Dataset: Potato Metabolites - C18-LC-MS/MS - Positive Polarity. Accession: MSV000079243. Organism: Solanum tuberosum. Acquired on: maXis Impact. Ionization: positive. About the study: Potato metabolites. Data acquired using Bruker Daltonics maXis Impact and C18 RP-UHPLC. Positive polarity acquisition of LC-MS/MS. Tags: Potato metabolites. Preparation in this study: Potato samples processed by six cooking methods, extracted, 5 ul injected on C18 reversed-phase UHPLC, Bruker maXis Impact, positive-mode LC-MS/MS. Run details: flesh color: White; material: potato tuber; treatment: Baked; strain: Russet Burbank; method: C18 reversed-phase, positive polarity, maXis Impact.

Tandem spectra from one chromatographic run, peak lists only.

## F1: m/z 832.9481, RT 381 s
120.0804   279 | 129.1013   894 | 130.1075   194 | 136.0715   316 | 181.1106   237 | 185.1650   404 | 187.1514   187 | 195.0714   189 | 213.1588   194 | 229.1240   391 | 240.1357   189 | 245.1258   202 | 247.1310   284 | 265.1506   179 | 327.2068   177 | 372.1916   217 | 385.1941   179 | 385.2242   179 | 522.2720   197 | 653.8474   189 | 726.8719   234 | 727.3631   202 | 756.3838   224 | 776.8918   177 | 789.7384   177 | 811.9922   202 | 825.9386   242 | 832.9460   999

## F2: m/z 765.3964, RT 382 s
101.0748   240 | 120.0804   999 | 130.0500   325 | 185.1632   503 | 211.1390   158 | 213.0874   183 | 214.1162   179 | 216.0965   160 | 225.1001   171 | 233.1599   160 | 241.0816   408 | 244.0949   234 | 258.1092   869 | 259.0924   881 | 276.1225   564 | 277.1441   171 | 326.1700   357 | 327.2046   160 | 358.1347   223 | 388.1500   162 | 397.2465   408 | 406.1613   309 | 407.1541   173 | 423.1821   217 | 539.3109   177 | 570.2800   335 | 571.2835   195 | 622.0268   179

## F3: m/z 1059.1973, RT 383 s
101.0685   103 | 116.0710   999 | 120.0799   251 | 121.0840   146 | 129.1007   211 | 136.0751   230 | 137.0843   101 | 157.0955   93 | 171.0755   101 | 187.1417   320 | 199.0653   103 | 215.1356   123 | 217.1339   143 | 218.1457   107 | 245.1239   198 | 263.1419   133 | 264.1410   160 | 305.1312   106 | 360.1947   98 | 1017.2044   127 | 1030.6348   100 | 1039.3093   96 | 1052.2113   95 | 1052.4741   95 | 1052.8785   113 | 1054.5717   103 | 1054.7085   100 | 1059.1912   326

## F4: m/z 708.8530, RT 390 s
101.0719   264 | 102.0571   304 | 120.0798   999 | 183.1138   426 | 183.1468   215 | 213.0899   230 | 216.0968   275 | 229.1176   853 | 230.1176   282 | 233.1637   366 | 241.0835   288 | 244.0930   516 | 245.0876   220 | 258.1078   223 | 259.1071   215 | 276.1357   510 | 326.1703   763 | 328.1856   217 | 357.1773   266 | 358.1368   207 | 358.1539   396 | 375.1898   209 | 389.2161   241 | 397.2484   204 | 425.2408   353 | 440.2162   263 | 522.2598   198 | 683.3062   225

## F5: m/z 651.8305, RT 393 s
101.0695   160 | 118.0852   146 | 120.0801   595 | 165.1016   233 | 183.1136   277 | 183.1480   207 | 199.0715   261 | 211.1440   150 | 226.0842   231 | 229.1186   553 | 230.1181   224 | 244.0928   341 | 247.1245   143 | 258.1067   261 | 276.1332   324 | 326.1707   999 | 327.1705   262 | 341.1461   180 | 357.1744   361 | 397.2404   315 | 425.2401   479 | 440.2180   127 | 454.2250   123 | 534.2193   122 | 538.3143   196 | 552.2403   180 | 569.2493   262 | 571.2637   128

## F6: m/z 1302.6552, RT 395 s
244.0904   180 | 326.1689   260 | 375.1804   121 | 389.2196   152 | 425.2392   205 | 454.2252   123 | 518.2565   135 | 538.3240   197 | 551.2477   211 | 569.2564   369 | 635.3354   263 | 650.3150   188 | 651.3049   217 | 668.3216   636 | 669.3245   204 | 763.3939   118 | 764.3887   155 | 781.4052   476 | 782.4042   250 | 928.4773   405 | 929.4692   159 | 1056.5394   175 | 1057.5376   150 | 1059.5645   150 | 1060.5624   145 | 1185.5668   218 | 1186.5736   166 | 1302.6512   999

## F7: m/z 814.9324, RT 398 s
118.0885   191 | 120.0803   670 | 165.1039   293 | 183.1127   470 | 185.1623   313 | 213.1589   318 | 216.0997   208 | 229.1186   999 | 230.1187   173 | 233.1644   211 | 240.1008   277 | 244.0925   278 | 247.1275   326 | 258.1104   248 | 265.1570   188 | 276.1337   568 | 326.1711   489 | 327.1990   310 | 328.1925   200 | 357.1760   527 | 358.1329   242 | 375.1885   367 | 389.2166   175 | 405.1738   291 | 425.2418   217 | 538.3234   178 | 570.2877   364 | 635.3397   224

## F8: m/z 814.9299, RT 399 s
118.0858   297 | 120.0804   721 | 165.1024   351 | 183.1127   369 | 185.1651   297 | 213.1588   266 | 229.1176   999 | 230.1196   211 | 233.1631   199 | 241.0813   209 | 244.0929   326 | 247.1297   256 | 258.1096   462 | 276.1331   749 | 277.1378   199 | 326.1713   545 | 327.2019   298 | 357.1764   482 | 358.1419   337 | 375.1859   493 | 389.2169   208 | 405.1760   286 | 425.2404   292 | 440.2117   233 | 522.2552   296 | 538.3224   220 | 554.3022   197 | 570.2858   450

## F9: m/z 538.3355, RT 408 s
84.0851   70 | 86.0981   119 | 86.1110   85 | 101.0755   85 | 102.0950   107 | 112.0962   87 | 115.0809   82 | 123.1166   77 | 124.1243   77 | 139.0736   84 | 152.1403   79 | 156.1169   73 | 157.1073   93 | 203.1130   87 | 210.0804   74 | 222.1083   104 | 242.1506   88 | 251.0427   82 | 298.2004   230 | 311.1446   76 | 331.1532   76 | 338.2322   999 | 339.2340   308 | 390.2393   76 | 465.2828   80 | 510.7946   73 | 519.8035   99 | 538.3306   414

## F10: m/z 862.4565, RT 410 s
84.0441   41 | 102.0583   51 | 110.0802   42 | 113.0731   32 | 119.0512   35 | 120.0826   55 | 129.0999   58 | 136.0772   54 | 166.0947   41 | 173.0411   31 | 177.1071   39 | 178.1472   33 | 185.0978   38 | 222.1128   33 | 226.1522   41 | 306.1391   36 | 309.1243   36 | 377.6942   34 | 687.3228   34 | 734.6988   33 | 769.7891   36 | 811.8502   31 | 820.3590   32 | 843.7879   43 | 859.6759   39 | 860.4787   34 | 860.9297   33 | 862.4553   999

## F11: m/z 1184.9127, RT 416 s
147.1131   323 | 186.0874   203 | 228.1358   496 | 246.0916   196 | 258.1069   248 | 260.1959   642 | 261.0900   274 | 270.1077   186 | 288.1182   261 | 357.1796   258 | 474.3275   475 | 497.2350   199 | 542.2568   488 | 603.3688   280 | 638.3107   281 | 655.3388   700 | 660.3893   999 | 661.3931   391 | 756.3862   337 | 759.4597   557 | 760.4655   270 | 887.5192   868 | 888.5185   524 | 914.4617   184 | 986.5829   598 | 987.5941   447 | 1099.6748   488 | 1100.6693   339

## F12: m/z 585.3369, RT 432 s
95.0860   45 | 99.0446   50 | 111.0945   62 | 115.0368   88 | 119.0470   46 | 120.0837   43 | 123.1152   215 | 136.0780   62 | 159.0646   113 | 160.0653   48 | 176.0906   72 | 202.1114   100 | 203.1112   66 | 216.1236   999 | 217.1256   138 | 218.1219   53 | 242.1369   50 | 243.1434   45 | 297.1953   49 | 324.2164   152 | 334.8219   43 | 364.9214   44 | 370.2201   52 | 371.2157   242 | 372.2180   68 | 471.2512   47 | 558.0089   43 | 585.3347   296

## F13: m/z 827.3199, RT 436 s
88.0388   87 | 116.0733   226 | 127.0904   82 | 129.1010   75 | 141.0631   69 | 160.0947   66 | 177.1027   101 | 191.1191   66 | 203.0516   85 | 217.0775   69 | 219.1153   66 | 233.0758   93 | 301.1638   67 | 305.1034   67 | 319.1485   75 | 371.1500   75 | 425.1547   999 | 426.1644   292 | 427.1626   77 | 436.9662   71 | 451.2078   77 | 471.2853   71 | 600.3243   85 | 655.8217   87 | 672.3717   85 | 686.3903   106 | 729.3250   85 | 803.4987   75

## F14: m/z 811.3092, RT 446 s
105.0710   21 | 200.1419   12 | 263.0538   10 | 409.1601   77 | 410.1646   25 | 425.1371   999 | 426.1374   242 | 427.1347   145 | 428.1378   21

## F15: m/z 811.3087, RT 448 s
97.0650   50 | 110.0719   51 | 120.0874   59 | 129.0977   42 | 155.0828   48 | 156.0996   55 | 159.0899   66 | 159.1200   64 | 183.1230   56 | 183.1446   42 | 203.0491   48 | 203.1216   46 | 244.1350   43 | 305.8783   55 | 358.1651   52 | 366.0044   70 | 373.2352   51 | 394.4852   51 | 409.1653   144 | 410.1614   43 | 425.0819   45 | 425.1358   999 | 426.1393   252 | 427.1335   161 | 600.5728   50 | 601.3429   43 | 625.2828   45 | 787.0753   46

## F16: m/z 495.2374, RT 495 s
125.0003   81 | 125.1343   69 | 129.1022   80 | 137.0793   76 | 184.0730   391 | 200.9736   76 | 203.0594   76 | 207.1180   85 | 209.1391   99 | 212.0968   69 | 220.9764   66 | 222.9302   66 | 226.1134   64 | 272.9782   66 | 281.0594   66 | 287.0916   62 | 314.0872   74 | 355.1871   80 | 358.8275   67 | 359.2646   71 | 378.0692   67 | 400.1884   62 | 409.1698   230 | 449.9035   71 | 460.9612   89 | 461.2046   69 | 462.0334   80 | 495.2359   999

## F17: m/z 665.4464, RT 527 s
109.0313   62 | 138.0565   61 | 139.0559   52 | 141.0844   70 | 144.0663   54 | 155.9034   59 | 173.1301   54 | 180.0898   75 | 199.1007   61 | 203.1272   56 | 216.1322   54 | 219.1536   74 | 228.1901   59 | 247.0828   56 | 249.0526   62 | 252.1571   70 | 266.1101   69 | 278.0542   56 | 290.9281   97 | 298.2722   54 | 315.8446   55 | 318.9974   54 | 321.2422   77 | 367.1297   56 | 391.1434   71 | 470.9615   66 | 471.1223   100 | 665.4424   999

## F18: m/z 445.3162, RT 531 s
99.0279   84 | 109.1123   70 | 129.1044   88 | 130.0528   74 | 135.0730   88 | 136.0662   98 | 171.9756   90 | 179.9751   92 | 181.1774   70 | 205.0816   78 | 213.0826   111 | 217.0335   82 | 227.9109   80 | 232.9908   72 | 265.1217   86 | 278.9368   62 | 279.1427   96 | 286.0919   62 | 296.0443   72 | 310.2853   72 | 323.8453   64 | 329.9893   64 | 352.1546   76 | 376.0499   74 | 394.1495   72 | 439.2800   64 | 443.4405   68 | 445.3117   999

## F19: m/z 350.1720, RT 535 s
81.0705   87 | 95.0790   117 | 105.0814   134 | 107.0889   98 | 115.0365   118 | 122.0947   81 | 123.1138   87 | 124.1106   853 | 129.0954   60 | 132.1062   62 | 135.0823   72 | 136.0516   999 | 137.0550   87 | 137.8743   81 | 138.0484   293 | 139.0512   105 | 143.0776   55 | 149.9532   55 | 152.9557   69 | 162.0717   62 | 173.0961   55 | 187.0915   63 | 194.9090   60 | 202.0123   77 | 207.0367   65 | 223.1186   53 | 273.0243   69 | 304.0970   58

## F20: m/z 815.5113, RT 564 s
89.0547   40 | 118.0746   33 | 133.0882   43 | 145.1325   46 | 211.1392   41 | 215.1451   33 | 233.1514   38 | 238.0374   36 | 248.2089   38 | 291.2256   36 | 314.1433   47 | 320.0632   33 | 348.1990   32 | 454.9951   32 | 508.8278   33 | 512.0037   34 | 517.9190   50 | 567.3260   41 | 599.8899   44 | 605.6942   41 | 610.9858   41 | 622.0246   38 | 628.7073   61 | 662.8101   54 | 663.7010   43 | 709.9410   80 | 710.7040   47 | 815.5133   999

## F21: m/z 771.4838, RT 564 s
120.0794   22 | 129.1043   30 | 133.0829   25 | 170.0539   29 | 180.9445   21 | 204.0888   25 | 210.1148   21 | 213.1200   25 | 217.1153   22 | 247.2138   29 | 258.9898   29 | 301.8573   29 | 318.2469   24 | 355.2467   32 | 393.9044   22 | 395.2433   22 | 401.2467   32 | 420.0988   22 | 470.9998   30 | 476.8824   22 | 520.2430   27 | 607.7463   22 | 652.8657   26 | 709.0829   41 | 759.1671   23 | 762.4686   32 | 765.2438   25 | 771.4822   999

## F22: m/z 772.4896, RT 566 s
129.0953   82 | 142.0068   80 | 148.0478   97 | 148.0793   153 | 204.0945   99 | 226.1550   78 | 240.0110   82 | 240.8959   78 | 264.0186   94 | 320.2056   92 | 323.9488   97 | 331.0553   99 | 341.9644   118 | 351.8277   113 | 358.0066   80 | 371.9391   82 | 422.9442   87 | 481.2780   101 | 521.4592   80 | 534.7786   87 | 555.8294   132 | 573.1568   85 | 601.8787   118 | 623.1907   115 | 628.3536   87 | 645.7271   85 | 729.9578   85 | 772.4893   999

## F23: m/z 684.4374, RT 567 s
84.0934   36 | 126.0569   66 | 186.0866   33 | 191.8509   25 | 199.9911   29 | 243.1356   26 | 244.1288   27 | 273.1491   23 | 278.9235   24 | 292.2047   25 | 295.1794   28 | 298.8838   23 | 333.9162   24 | 361.9341   23 | 379.2454   25 | 403.8802   27 | 474.7448   28 | 540.0324   27 | 564.6872   31 | 597.3354   30 | 621.8072   28 | 622.0302   200 | 623.0211   29 | 624.6763   33 | 644.3239   27 | 647.0269   26 | 682.3641   24 | 684.4368   999

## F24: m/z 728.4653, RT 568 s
104.0668   129 | 119.0468   129 | 133.0815   117 | 134.9598   114 | 142.0994   161 | 198.9773   120 | 227.1431   103 | 244.1194   135 | 311.9976   106 | 369.0193   111 | 402.4549   126 | 416.8454   106 | 423.1164   132 | 442.9466   103 | 452.9579   123 | 453.2711   123 | 473.8571   108 | 481.8239   147 | 502.9030   117 | 513.1748   117 | 536.8917   106 | 554.0313   141 | 580.8325   120 | 604.9269   117 | 622.0203   205 | 623.0255   111 | 714.3618   129 | 728.4601   999

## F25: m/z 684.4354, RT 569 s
165.0535   122 | 173.1406   145 | 215.1046   127 | 232.9241   104 | 238.0838   92 | 285.1578   92 | 288.0122   130 | 316.9906   132 | 324.7729   104 | 346.0584   122 | 351.8899   104 | 366.9445   120 | 391.3284   94 | 391.9579   130 | 393.9721   99 | 396.1773   132 | 477.9910   107 | 537.9751   92 | 586.9200   125 | 597.3369   117 | 622.0328   714 | 622.1744   117 | 623.0327   163 | 624.0552   97 | 632.3680   150 | 679.4485   102 | 681.0198   173 | 684.4363   999

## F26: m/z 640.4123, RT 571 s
120.0839   155 | 121.0139   114 | 126.0524   90 | 136.0812   177 | 158.0633   95 | 185.9808   98 | 190.0211   131 | 227.1057   117 | 239.2387   101 | 259.0030   125 | 270.9911   133 | 283.2705   272 | 300.2914   120 | 309.9185   101 | 322.9979   136 | 365.1084   114 | 373.9362   93 | 375.0828   123 | 380.4157   114 | 392.9356   128 | 410.4117   93 | 492.9956   101 | 549.3332   117 | 581.3502   103 | 602.0110   98 | 622.0502   95 | 626.5214   117 | 640.4101   999

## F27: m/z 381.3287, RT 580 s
100.0225   116 | 100.0733   90 | 111.0362   241 | 113.0130   145 | 114.0307   120 | 115.0180   116 | 126.0702   88 | 127.0326   88 | 129.0464   129 | 129.0773   120 | 130.0473   184 | 131.0278   120 | 145.0447   158 | 148.9711   96 | 169.0417   105 | 172.9756   101 | 192.1125   85 | 199.0360   85 | 226.0445   88 | 319.2529   90 | 327.9946   118 | 343.8275   90 | 347.2850   114 | 355.6967   103 | 363.3206   274 | 365.2948   237 | 366.1410   129 | 381.3293   999

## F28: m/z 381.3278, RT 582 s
102.0563   85 | 111.0334   85 | 112.9462   68 | 127.0331   113 | 129.0513   111 | 129.1089   103 | 130.0576   66 | 131.0592   81 | 145.0431   83 | 145.9986   74 | 147.0383   66 | 152.0740   100 | 152.9900   78 | 155.0950   151 | 158.0732   78 | 195.0977   76 | 204.0605   90 | 206.0679   87 | 210.0169   92 | 251.8151   66 | 270.9942   76 | 285.8866   81 | 299.0039   111 | 312.3628   79 | 363.3200   260 | 364.3146   113 | 365.2829   103 | 381.3292   999

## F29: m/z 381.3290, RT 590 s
95.0055   71 | 100.0755   90 | 102.0383   99 | 109.0999   75 | 111.0376   190 | 113.0351   75 | 127.0327   119 | 129.0474   201 | 132.0240   54 | 132.0446   54 | 145.0423   100 | 154.9615   54 | 168.0636   55 | 181.1107   58 | 191.0999   60 | 205.1245   60 | 219.8578   51 | 222.1694   54 | 313.0277   52 | 318.1246   56 | 341.1272   60 | 347.2862   52 | 348.2925   95 | 363.3174   159 | 364.3176   51 | 365.3036   158 | 367.0857   66 | 381.3309   999

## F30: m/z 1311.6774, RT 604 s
98.9863   42 | 155.8438   42 | 162.0775   217 | 163.0665   74 | 163.1278   48 | 261.0378   166 | 299.2845   52 | 324.1344   48 | 365.1221   50 | 437.0621   74 | 449.1360   44 | 539.6131   46 | 552.4969   999 | 552.6559   42 | 553.5002   395 | 554.5057   59 | 556.8004   44 | 598.1371   148 | 648.6258   58 | 688.0839   42 | 711.0704   48 | 760.1972   133 | 812.5374   101 | 826.2865   48 | 1149.6207   111 | 1150.6335   98 | 1151.6310   116 | 1311.6812   136
